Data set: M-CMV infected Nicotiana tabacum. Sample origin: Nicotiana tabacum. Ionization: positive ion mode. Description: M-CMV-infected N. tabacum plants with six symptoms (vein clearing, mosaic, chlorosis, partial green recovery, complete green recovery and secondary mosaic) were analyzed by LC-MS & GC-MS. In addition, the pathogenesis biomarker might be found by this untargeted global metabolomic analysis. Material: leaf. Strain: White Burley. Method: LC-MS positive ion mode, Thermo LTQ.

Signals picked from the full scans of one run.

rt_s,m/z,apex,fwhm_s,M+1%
358,376.2,5.1e4,2,-
358,668.1,5.0e4,8,-
358,907.1,2.9e4,5,-
358,905.9,2.9e4,7,-
358,835.6,2.3e4,4,-
358,794.7,2.3e4,7,-
358,983.1,1.8e4,3,-
358,673.5,1.7e4,5,-
358,687.8,1.6e4,6,-
358,114.9,1.5e4,4,-
358,780.7,1.5e4,2,-
358,695.6,1.4e4,4,-
358,684.4,1.4e4,4,-
358,230.3,1.3e4,4,-
358,947.0,1.3e4,5,-
358,306.4,7.5e4,2,18
358,784.7,6.6e4,3,62
358,381.5,5.8e4,2,-
358,766.4,4.1e4,5,-
358,967.9,3.8e4,4,64
358,682.9,3.5e4,5,-
358,789.8,3.2e4,3,-
358,377.2,3.1e4,2,-
358,375.6,2.9e4,3,-
358,900.5,2.8e4,6,-
358,660.3,2.6e4,3,44
358,579.5,2.5e4,2,37
358,662.8,2.4e4,3,-
358,369.5,2.2e4,3,-
358,826.8,2.2e4,8,-
358,971.8,2.1e4,3,-
358,825.9,2.0e4,4,-
358,925.3,1.8e4,3,-
358,946.3,1.7e4,3,-
358,819.8,1.7e4,6,-
358,716.1,1.6e4,6,-
358,373.9,1.6e4,3,-
358,954.8,1.5e4,6,-
358,707.8,1.4e4,10,-
358,640.5,1.4e4,9,-
358,914.9,1.4e4,2,-
358,957.7,1.4e4,16,-
358,956.9,1.3e4,6,-
358,567.0,1.3e4,9,-
358,895.7,1.3e4,3,-
359,693.7,3.0e4,4,40
359,160.3,2.1e4,27,-
359,835.9,1.9e4,16,-
359,90.2,1.8e4,13,-
359,769.8,1.5e4,4,-
359,867.6,1.4e4,3,-
359,945.6,1.3e4,4,-
359,688.5,3.6e4,4,69
359,817.5,2.9e4,3,-
359,933.7,2.6e4,6,-
359,557.7,2.0e4,2,-
359,858.7,1.3e4,5,-
359,667.6,2.4e4,6,-
359,536.0,2.3e4,4,-
359,294.8,1.9e4,3,-
359,937.5,1.8e4,4,-
359,892.7,1.5e4,4,-
359,924.0,1.3e4,3,-
360,407.5,4.7e4,2,-
360,666.6,2.2e4,4,-
360,310.4,2.1e4,2,-
360,513.6,1.9e4,3,-
360,953.9,1.7e4,3,-
360,891.9,1.4e4,6,-
360,408.0,3.0e4,3,-
360,881.8,3.0e4,7,-
360,690.7,2.2e4,3,-
360,999.6,1.7e4,3,-
360,950.6,1.5e4,11,-
360,683.7,1.4e4,8,-
361,688.2,3.5e4,3,-
361,591.6,2.0e4,3,-
361,371.4,1.9e4,2,-
361,918.7,1.7e4,10,-
361,648.5,1.6e4,8,-
361,516.9,1.5e4,3,-
362,733.8,4.6e4,2,-
362,734.5,4.2e4,2,-
362,750.9,2.9e4,3,-
362,754.8,2.3e4,3,34
362,686.6,1.7e4,4,-
362,731.0,1.4e4,4,-
362,742.2,7.0e4,2,-
362,449.2,5.9e4,2,36
362,736.6,3.9e4,2,-
362,341.5,2.4e4,2,-
362,271.3,2.2e4,5,-
362,753.0,1.8e4,3,-
362,921.9,1.6e4,8,-
362,463.4,1.4e4,3,-
362,658.5,4.3e4,3,45
362,328.3,1.6e4,3,-
362,444.4,1.3e4,5,-
363,608.4,4.1e4,6,58
363,835.7,2.2e4,3,-
363,928.0,1.8e4,6,-
363,843.7,1.6e4,4,-
363,897.7,1.4e4,30,-
363,934.9,1.3e4,5,-
363,788.4,1.3e4,3,-
363,795.8,4.3e4,4,-
363,303.7,4.0e4,1,-
363,820.6,3.6e4,4,-
363,853.8,3.0e4,12,53
363,769.8,2.9e4,2,-
363,714.5,2.4e4,4,-
363,104.9,2.4e4,2,-
363,613.7,2.3e4,5,61
363,838.5,2.0e4,5,-
363,715.8,2.0e4,4,-
363,906.7,1.9e4,5,-
363,923.7,1.8e4,11,-
363,663.8,1.6e4,3,-
363,774.7,1.6e4,4,-
363,197.0,1.5e4,8,-
363,183.1,1.3e4,5,-
364,668.3,5.6e4,3,-
364,848.7,3.5e4,5,-
364,638.5,3.3e4,3,-
364,822.7,3.3e4,4,61
364,900.7,2.8e4,4,-
364,648.3,2.4e4,3,-
364,838.8,2.1e4,3,-
364,919.8,2.1e4,3,77
364,195.2,1.8e4,3,-
364,917.9,1.8e4,5,-
364,793.4,1.8e4,4,-
364,217.0,1.8e4,3,-
364,847.7,1.7e4,17,-
364,922.8,1.7e4,5,-
364,970.7,1.6e4,4,-
364,780.8,1.5e4,4,-
364,932.8,1.5e4,3,-
364,980.1,1.5e4,4,-
364,870.7,1.4e4,3,-
364,224.1,1.3e4,4,-
364,875.8,3.8e4,5,-
364,852.1,2.6e4,5,-
364,640.6,2.4e4,2,55
364,817.7,2.3e4,4,-
364,703.6,2.1e4,5,-
364,462.1,1.9e4,2,-
364,208.1,1.9e4,4,-
364,648.8,1.8e4,3,-
364,882.9,1.7e4,4,-
364,223.2,1.4e4,7,-
364,218.1,1.3e4,4,-
365,849.8,4.4e4,3,62
365,876.8,3.8e4,4,-
365,834.7,3.5e4,4,-
365,836.7,3.5e4,5,-
365,766.3,3.5e4,5,-
365,639.7,3.2e4,4,-
365,852.8,3.2e4,7,-
365,818.7,2.1e4,9,-
365,336.5,1.9e4,2,-
365,742.7,1.7e4,4,63
365,369.5,1.6e4,3,-
365,860.7,1.6e4,2,-
365,207.1,1.5e4,3,-
365,636.6,1.5e4,5,-
365,842.5,1.5e4,6,-
365,931.6,1.5e4,8,-
365,896.6,1.4e4,3,-
365,787.7,1.4e4,3,-
365,965.9,5.4e4,3,-
365,905.9,3.9e4,5,-
365,901.8,3.2e4,5,76
365,903.2,3.1e4,3,-
365,160.3,2.8e4,2,-
365,951.8,2.8e4,4,83
365,209.2,2.2e4,4,-
365,862.8,2.1e4,6,-
365,833.0,1.9e4,5,-
365,845.3,1.8e4,3,-
365,635.5,1.5e4,3,-
365,910.6,1.4e4,5,-
365,728.3,1.3e4,2,-
365,628.7,1.3e4,2,-
365,858.7,1.3e4,4,-
365,764.7,1.3e4,4,-
365,955.8,1.3e4,2,-
366,772.9,1.9e4,2,-
366,937.7,1.7e4,5,-
366,532.4,1.5e4,2,-
366,606.7,1.4e4,3,-
366,912.6,1.4e4,2,-
366,556.8,3.4e4,3,34
366,929.9,2.7e4,5,-
366,440.4,2.2e4,3,-
366,830.8,2.1e4,5,-
366,455.2,1.5e4,4,-
366,718.2,1.5e4,5,-
366,935.9,1.4e4,7,-
366,623.4,2.2e4,5,-
366,615.8,1.7e4,5,-
366,495.9,1.5e4,2,-
366,864.5,1.5e4,8,-
367,814.8,3.8e4,5,76
367,824.7,3.4e4,12,-
367,621.7,2.8e4,3,31
367,433.5,2.5e4,3,-
367,878.8,2.3e4,6,-
367,619.6,2.2e4,2,-
367,861.9,2.1e4,10,-
367,865.0,1.8e4,3,-
367,133.2,1.6e4,3,-
367,530.3,1.3e4,3,-
367,454.1,4.3e4,3,-
367,407.8,4.1e4,4,-
367,689.9,3.5e4,6,-
367,695.4,2.1e4,5,-
367,625.6,2.0e4,3,-
367,459.4,1.5e4,4,-
368,689.5,4.2e4,3,58
368,688.7,3.0e4,4,-
368,884.8,1.8e4,13,-
368,426.4,1.7e4,2,-
368,482.5,1.5e4,4,-
368,768.2,1.4e4,6,-
368,849.8,2.2e4,9,-
368,863.7,1.8e4,9,-
368,829.7,1.8e4,16,-
368,388.4,1.8e4,4,-
368,899.0,1.3e4,5,-
369,907.3,5.3e4,7,-
369,795.8,3.6e4,4,-
369,910.2,2.1e4,2,-
369,979.7,2.1e4,2,-
369,614.5,2.0e4,2,-
369,628.5,1.9e4,5,56
369,984.3,1.7e4,6,72
369,312.4,1.4e4,2,-
369,999.6,1.4e4,6,-
369,375.9,1.4e4,5,-
369,960.4,4.7e4,3,57
369,295.4,2.6e4,6,-
369,794.6,1.6e4,10,-
369,901.0,1.5e4,5,-
369,439.5,1.4e4,2,-
370,568.6,4.7e4,2,53
370,792.6,4.1e4,6,-
370,855.3,2.8e4,15,46
370,546.5,1.5e4,2,-
370,917.8,1.4e4,2,-
370,613.7,5.3e4,4,-
370,546.4,2.0e4,2,43
370,592.8,1.7e4,4,-
370,918.8,1.5e4,4,-
370,893.4,1.4e4,9,-
370,193.1,1.4e4,6,-
370,686.5,1.3e4,8,-
370,906.1,5.6e4,8,-
370,908.2,4.9e4,6,64
370,820.7,3.6e4,11,-
370,909.6,3.2e4,7,-
370,902.7,3.0e4,4,-
370,301.3,2.5e4,10,-
370,789.8,2.2e4,3,-
370,786.7,1.9e4,4,-
370,837.8,1.6e4,10,-
371,879.6,6.5e4,1,-
371,853.8,4.0e4,10,-
371,980.1,3.8e4,5,82
371,766.0,3.4e4,6,-
371,834.6,2.1e4,4,74
371,943.8,1.8e4,4,81
371,900.7,1.7e4,3,-
371,786.0,1.5e4,4,-
371,667.7,1.5e4,9,-
371,688.4,1.4e4,9,-
371,896.3,1.4e4,7,-
371,913.9,1.4e4,3,-
371,962.4,6.3e4,6,53
371,854.3,5.4e4,6,-
371,982.2,3.5e4,6,56
371,615.7,2.5e4,6,36
371,930.0,1.8e4,4,-
371,832.1,1.4e4,1,-
371,740.6,1.3e4,6,-
371,390.4,1.3e4,4,-
372,998.6,1.7e4,5,-
372,837.5,1.6e4,6,-
372,820.0,1.5e4,11,-
372,969.9,3.1e4,4,-
372,910.6,3.0e4,7,-
372,908.6,2.5e4,7,-
372,924.9,2.4e4,4,-
372,851.7,2.1e4,3,-
372,850.6,2.0e4,8,-
372,684.1,1.6e4,2,-
372,870.6,1.5e4,4,-
373,874.8,5.4e4,9,-
373,192.8,2.4e4,10,-
373,793.4,1.9e4,12,-
373,768.6,1.9e4,3,-
373,388.0,1.9e4,2,-
373,961.9,1.7e4,4,-
373,691.5,1.6e4,5,-
373,409.2,5.6e4,3,-
373,941.5,1.5e4,4,-
373,817.8,1.3e4,5,-
373,916.5,1.3e4,14,-
373,925.5,2.9e4,5,-
373,900.3,2.7e4,5,-
373,878.9,2.5e4,8,-
373,924.6,1.6e4,8,-
373,892.1,1.6e4,10,-
373,747.9,1.5e4,3,-
373,585.6,1.4e4,4,-
374,725.7,1.7e4,3,56
374,839.6,1.6e4,6,-
374,940.8,1.6e4,8,80
374,947.7,1.5e4,6,-
374,779.6,1.5e4,5,69
374,832.6,1.3e4,8,-
374,875.8,4.2e4,10,-
374,845.6,3.6e4,5,-
374,862.5,2.5e4,6,-
374,758.5,1.8e4,3,-
374,949.6,1.4e4,10,96
374,897.7,1.3e4,5,-
374,536.2,1.3e4,4,-
375,791.6,7.4e4,19,-
375,699.7,6.7e4,10,-
375,800.5,5.2e4,6,-
375,887.7,4.7e4,5,-
375,822.7,3.8e4,8,60
375,668.4,3.3e4,9,-
375,902.5,2.8e4,5,-
375,852.7,2.6e4,9,-
375,863.4,2.5e4,6,-
375,918.5,2.4e4,4,-
375,682.3,2.4e4,3,-
375,192.2,2.2e4,9,-
375,821.7,2.2e4,7,-
375,763.8,2.2e4,5,-
375,894.7,1.8e4,6,-
375,914.7,1.7e4,3,63
375,883.8,1.6e4,5,79
375,690.4,1.6e4,9,-
375,332.2,1.6e4,9,-
375,788.1,1.5e4,3,-
375,899.7,1.5e4,7,-
375,710.9,1.5e4,4,-
375,548.4,1.3e4,5,-
375,783.4,1.3e4,6,-
375,904.3,6.7e4,4,-
375,769.7,4.9e4,3,62
375,640.5,2.6e4,5,46
375,844.7,2.5e4,5,-
375,767.3,2.5e4,4,-
375,704.4,2.0e4,4,-
375,930.2,2.0e4,5,-
375,889.7,1.8e4,4,79
375,912.7,1.3e4,7,-
375,896.6,1.3e4,4,-
376,636.5,4.4e4,7,-
376,810.0,2.3e4,5,-
376,900.7,2.2e4,3,-
376,906.4,2.2e4,4,-
376,956.9,1.7e4,4,60
376,239.5,1.7e4,7,-
376,922.4,1.7e4,4,-
376,369.5,1.4e4,4,33
376,892.4,1.4e4,4,-
376,778.3,1.3e4,8,-
376,898.8,1.3e4,4,-
376,638.5,6.8e4,3,44
376,871.8,6.4e4,4,87
376,659.7,3.5e4,2,-
376,862.8,2.8e4,10,-
376,853.4,2.5e4,6,-
376,827.6,2.3e4,5,-
376,876.7,2.3e4,10,-
376,923.6,2.0e4,3,-
376,953.8,1.9e4,6,71
376,919.7,1.8e4,3,-
376,948.5,1.6e4,7,-
376,835.5,1.6e4,6,-
376,784.5,1.5e4,5,-
376,419.4,1.5e4,7,-
376,950.4,1.5e4,3,-
376,654.6,1.4e4,4,-
376,664.6,1.4e4,2,64
377,840.4,5.8e4,5,37
377,637.7,4.1e4,3,-
377,792.4,3.9e4,5,-
377,901.8,3.5e4,6,75
377,615.6,2.9e4,3,-
377,828.5,2.6e4,4,-
377,768.4,2.4e4,4,-
377,846.6,2.4e4,6,-
377,955.8,1.5e4,5,-
377,951.5,1.4e4,6,-
